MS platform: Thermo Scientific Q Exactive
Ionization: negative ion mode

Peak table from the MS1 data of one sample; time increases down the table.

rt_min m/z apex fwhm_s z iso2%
14.93 141.041 3.2e5 12 - -
14.93 647.971 2.8e5 11 - -
14.93 721.959 2.7e5 14 - -
14.93 329.988 2.7e5 14 - -
14.93 720.950 1.7e5 10 - -
14.93 92.975 1.7e5 6 - -
14.93 897.945 1.6e5 6 - -
14.93 364.979 1.5e5 18 - -
14.93 633.978 1.4e5 10 - -
14.95 512.986 3.5e5 12 - -
14.95 822.982 3.2e5 15 - -
14.95 754.973 2.2e5 12 - -
14.95 688.973 1.8e5 15 - -
14.95 554.489 1.5e5 8 2 -
14.95 638.947 1.4e5 11 - -
14.95 305.081 9.2e4 13 - -
14.95 171.027 5.7e4 12 - -
14.98 860.995 3.3e5 24 - -
14.98 803.961 3.2e5 10 - -
14.98 669.478 3.1e5 12 - -
14.98 833.483 3.1e5 15 - -
14.98 904.984 2.6e5 9 - -
14.98 740.979 2.5e5 14 - -
14.98 672.970 1.9e5 13 - -
14.98 813.014 1.9e5 10 - -
14.98 100.010 1.9e5 17 - -
14.98 884.956 1.9e5 11 - -
14.98 345.219 1.9e5 16 - -
14.98 389.005 1.5e5 8 - -
14.98 927.968 1.5e5 18 - -
14.98 375.179 1.5e5 15 - -
14.98 918.979 8.4e4 11 - -
14.98 340.990 7.2e4 11 - -
14.98 507.007 6.7e4 16 - -
14.98 125.993 6.0e4 17 - -
14.98 427.300 4.8e4 8 - -
15.00 731.012 3.0e5 21 - -
15.00 576.998 2.7e5 17 - -
15.00 763.462 2.0e5 7 2 -
15.00 966.958 1.6e5 7 1 -
15.00 717.992 1.5e5 7 - -
15.00 135.045 6.6e4 8 - -
15.00 330.989 6.4e4 19 - -
15.00 90.019 6.3e4 8 - -
15.02 124.001 3.4e5 37 - -
15.02 701.022 2.0e5 6 - -
15.02 344.811 1.7e5 19 - -
15.02 987.011 1.7e5 6 - -
15.02 374.006 1.4e5 9 - -
15.02 845.464 7.0e4 19 - -
15.03 676.993 2.1e5 10 - -
15.03 587.475 1.9e5 11 - -
15.03 942.996 1.8e5 10 - -
15.03 792.985 6.0e4 8 - -
15.03 258.047 5.8e4 14 - -
15.03 426.737 5.4e4 14 - -
15.04 635.991 3.3e5 11 - -
15.04 874.485 2.0e5 5 2 -
15.04 140.009 1.8e5 9 - -
15.04 996.987 1.7e5 4 - -
15.04 595.491 1.7e5 17 - -
15.04 823.985 7.5e4 7 - -
15.04 895.017 7.4e4 12 - -
15.04 833.983 6.0e4 11 - -
15.06 729.975 2.7e5 4 - -
15.06 892.026 2.2e5 4 - -
15.06 141.057 1.5e5 16 - -
15.06 263.149 1.2e5 19 - -
15.07 956.487 2.5e5 4 - -
15.07 636.018 1.3e5 11 - -
15.07 687.521 1.2e5 6 - -
15.08 646.017 3.2e5 2 - -
15.08 885.964 3.0e5 11 - -
15.08 157.011 2.0e5 5 - -
15.08 318.068 8.5e4 8 - -
15.08 826.517 6.6e4 3 - -
15.09 798.543 1.5e5 3 - -
15.09 915.989 1.5e5 7 - -
15.09 387.787 8.4e4 13 - -
15.10 741.004 3.8e5 18 - -
15.10 792.483 3.6e5 17 - -
15.10 744.012 2.8e5 4 - -
15.10 471.008 2.4e5 8 - -
15.10 717.018 2.4e5 8 - -
15.10 647.972 1.7e5 2 - -
15.10 715.981 1.4e5 5 - -
15.10 212.090 7.8e4 7 - -
15.10 851.528 6.1e4 4 - -
15.11 563.013 3.1e5 9 - -
15.11 628.477 2.9e5 4 - -
15.11 769.524 1.8e5 7 - -
15.11 427.299 4.8e4 3 - -
15.12 619.019 2.3e5 8 - -
15.12 82.003 1.7e5 4 - -
15.12 526.987 1.3e5 5 - -
15.12 141.051 1.6e5 10 - -
15.12 621.998 1.4e5 6 - -
15.12 375.179 1.2e5 7 - -
15.12 119.035 4.4e4 4 - -
15.13 744.513 2.4e5 3 - -
